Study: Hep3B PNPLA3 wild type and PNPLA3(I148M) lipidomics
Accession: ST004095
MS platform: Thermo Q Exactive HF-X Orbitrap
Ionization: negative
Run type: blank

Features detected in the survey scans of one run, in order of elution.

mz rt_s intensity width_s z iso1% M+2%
283.265 490 1.0e4 15 - - -
355.158 490 1.0e4 9 - - -
1145.060 491 3.3e4 46 - - -
650.870 491 1.6e4 6 - - -
298.958 491 9.4e3 9 - - -
295.952 491 8.1e3 22 - - -
816.608 493 1.2e4 13 - - -
644.852 493 1.1e4 8 - - -
462.880 493 9.5e3 6 - - -
790.631 493 9.1e3 6 - - -
761.604 493 8.9e3 8 - - -
243.196 493 7.8e3 10 - - -
215.005 494 1.4e4 8 - - -
323.123 494 1.3e4 58 - - -
410.315 494 1.1e4 48 - - -
257.139 494 1.0e4 12 - - -
842.631 495 1.3e4 8 - - -
227.129 495 1.1e4 14 - - -
427.379 496 6.5e3 5 - - -
214.283 497 2.1e4 5 - - -
327.180 497 9.4e3 28 - - -
285.909 498 1.1e4 21 - - -
424.913 498 1.1e4 37 - - -
231.123 498 8.6e3 15 - - -
302.833 499 1.1e4 9 - - -
243.953 500 1.1e4 30 - - -
1146.062 500 9.1e3 6 - - -
466.900 500 7.6e3 9 - - -
261.099 500 7.1e3 6 - - -
482.944 501 1.1e4 27 - - -
226.971 501 1.0e4 12 - - -
242.498 502 2.3e4 15 - - -
1411.019 502 1.6e4 20 - - -
628.876 502 1.5e4 9 - - -
560.888 502 1.4e4 88 - - -
229.008 502 1.3e4 25 - - -
482.877 502 8.3e3 10 - - -
686.838 503 1.2e4 13 - - -
299.186 503 1.1e4 11 - - -
248.888 503 9.4e3 30 - - -
204.041 503 8.9e3 19 - - -
1289.059 504 3.4e4 43 - - -
214.288 504 2.9e4 18 - - -
373.050 504 9.0e3 17 - - -
215.005 505 1.3e4 16 - - -
650.868 505 1.2e4 9 - - -
488.963 505 1.1e4 32 - - -
437.400 505 8.2e3 9 - - -
744.599 506 1.3e4 7 - - -
550.932 506 9.6e3 17 - - -
213.113 507 1.4e4 19 - - -
210.992 507 8.9e3 15 - - -
216.981 507 8.0e3 19 - - -
389.120 507 7.2e3 10 - - -
1357.043 508 2.0e4 24 - - -
1123.037 508 1.5e4 18 - - -
670.865 508 1.1e4 23 - - -
210.916 508 9.1e3 16 - - -
1290.062 509 1.3e4 25 - - -
333.096 509 8.3e3 8 - - -
495.478 510 1.4e4 30 - - -
454.435 510 1.2e4 13 - - -
1313.041 510 1.1e4 5 - - -
1043.051 510 1.0e4 6 - - -
676.883 510 8.7e3 18 - - -
327.218 510 7.5e3 7 - - -
271.155 510 1.0e4 7 - - -
482.466 510 8.8e3 7 - - -
586.902 510 8.8e3 11 - - -
263.065 510 8.6e3 8 - - -
394.892 510 8.3e3 10 - - -
203.936 511 1.6e4 99 - - -
716.617 511 1.5e4 48 - - -
204.957 511 1.0e4 5 - - -
400.909 512 8.9e3 11 - - -
242.906 513 1.2e4 14 - - -
343.996 513 9.8e3 6 - - -
295.228 515 1.0e4 25 - - -
225.113 515 7.3e3 6 - - -
285.000 516 1.5e4 132 - - -
226.970 516 1.5e4 16 - - -
283.192 517 1.4e4 23 - - -
286.027 517 8.8e3 7 - - -
857.572 518 1.5e4 14 1 52 -
404.930 518 1.4e4 29 - - -
524.932 518 1.1e4 6 - - -
441.395 518 1.0e4 6 - - -
644.852 518 9.3e3 18 - - -
812.587 519 1.8e4 53 - - -
511.473 519 1.1e4 14 - - -
482.877 519 1.0e4 10 - - -
592.920 519 9.3e3 11 - - -
260.036 519 8.9e3 12 - - -
369.337 520 2.4e4 28 - - -
634.894 520 1.7e4 52 - - -
462.880 520 1.1e4 11 - - -
290.942 521 9.3e3 11 - - -
1291.073 522 2.0e4 45 - - -
283.264 522 1.2e4 9 - - -
373.050 522 1.3e4 5 - - -
207.066 522 8.1e3 6 - - -
257.139 523 1.5e4 4 - - -
204.041 523 1.1e4 16 - - -
499.157 523 9.7e3 8 - - -
298.957 523 7.7e3 6 - - -
795.636 524 1.3e4 32 - - -
550.932 524 1.2e4 10 - - -
534.889 524 9.9e3 39 - - -
773.642 524 9.7e3 5 - - -
694.557 524 9.3e3 9 - - -
249.032 525 1.3e4 5 - - -
492.901 525 1.1e4 9 - - -
221.082 525 1.1e4 33 - - -
670.865 525 1.1e4 12 - - -
214.292 526 3.3e4 24 - - -
1245.053 526 1.6e4 61 - - -
274.863 526 9.0e3 15 - - -
266.862 527 1.3e4 32 - - -
412.388 527 1.3e4 8 - - -
759.592 527 1.2e4 9 - - -
243.196 527 7.3e3 5 - - -
1226.983 528 2.6e4 22 - - -
1362.977 528 1.4e4 21 - - -
280.055 528 1.2e4 31 - - -
243.953 528 9.8e3 5 - - -
215.005 529 8.3e3 16 - - -
618.852 530 1.7e4 37 - - -
285.909 530 1.1e4 7 - - -
400.910 530 1.1e4 16 - - -
482.944 530 1.1e4 28 - - -
260.036 530 9.4e3 11 - - -
204.114 530 8.1e3 8 - - -
404.930 531 9.0e3 7 - - -
207.931 532 3.3e4 6 - - -
472.919 532 1.9e4 20 - - -
650.869 532 1.8e4 9 - - -
302.830 532 1.8e4 51 - - -
858.574 532 1.8e4 9 - - -
440.889 532 1.7e4 28 - - -
509.494 532 1.6e4 19 - - -
271.155 532 1.3e4 18 - - -
204.957 532 1.2e4 9 - - -
239.129 532 1.5e4 15 - - -
717.612 533 1.3e4 59 - - -
217.112 533 1.1e4 13 - - -
816.606 534 1.3e4 6 - - -
373.050 534 1.2e4 6 - - -
242.906 534 1.2e4 9 - - -
266.862 534 7.9e3 6 - - -
398.372 535 1.4e4 34 - - -
283.192 535 1.2e4 9 - - -
698.606 536 1.3e4 45 - - -
412.388 536 1.2e4 7 - - -
213.113 536 1.1e4 30 - - -
257.139 537 1.3e4 23 - - -
259.155 537 7.7e3 8 - - -
660.908 538 1.3e4 7 - - -
399.184 538 1.1e4 6 - - -
295.228 538 1.1e4 12 - - -
488.000 538 8.7e3 11 - - -
750.606 539 1.5e4 31 - - -
676.882 539 1.5e4 13 - - -
833.046 539 1.1e4 13 - - -
241.144 539 8.7e3 10 - - -
817.567 540 3.6e4 34 - - -
835.043 540 1.9e4 48 - - -
269.861 540 1.7e4 28 - - -
215.138 540 1.5e4 13 - - -
256.955 540 1.2e4 5 - - -
670.865 540 8.8e3 6 - - -
495.479 541 1.6e4 10 - - -
270.860 541 1.3e4 7 - - -
592.921 541 1.3e4 27 - - -
315.116 541 1.1e4 5 - - -
409.311 542 1.2e4 6 - - -
355.159 542 1.2e4 8 - - -
230.910 542 9.8e3 16 - - -
857.571 542 9.4e3 6 - - -
356.925 542 7.9e3 10 - - -
692.559 543 2.6e4 41 - - -
714.562 543 1.7e4 27 - - -
716.617 543 1.7e4 28 - - -
243.124 543 1.4e4 13 - - -
210.916 543 1.1e4 22 - - -
295.951 543 9.9e3 11 - - -
693.554 544 2.1e4 34 - - -
209.118 544 7.8e3 9 - - -
771.578 544 3.7e4 42 - - -
302.829 544 2.4e4 41 - - -
367.907 544 2.4e4 3 - - -
280.898 544 2.3e4 32 - - -
273.034 544 2.0e4 35 - - -
816.606 544 1.7e4 30 - - -
426.404 544 1.6e4 25 - - -
262.976 544 1.2e4 7 - - -
749.603 545 3.4e4 29 - - -
795.633 545 1.4e4 15 - - -
454.435 545 1.2e4 15 - - -
720.581 546 1.8e4 31 - - -
492.901 546 1.3e4 20 - - -
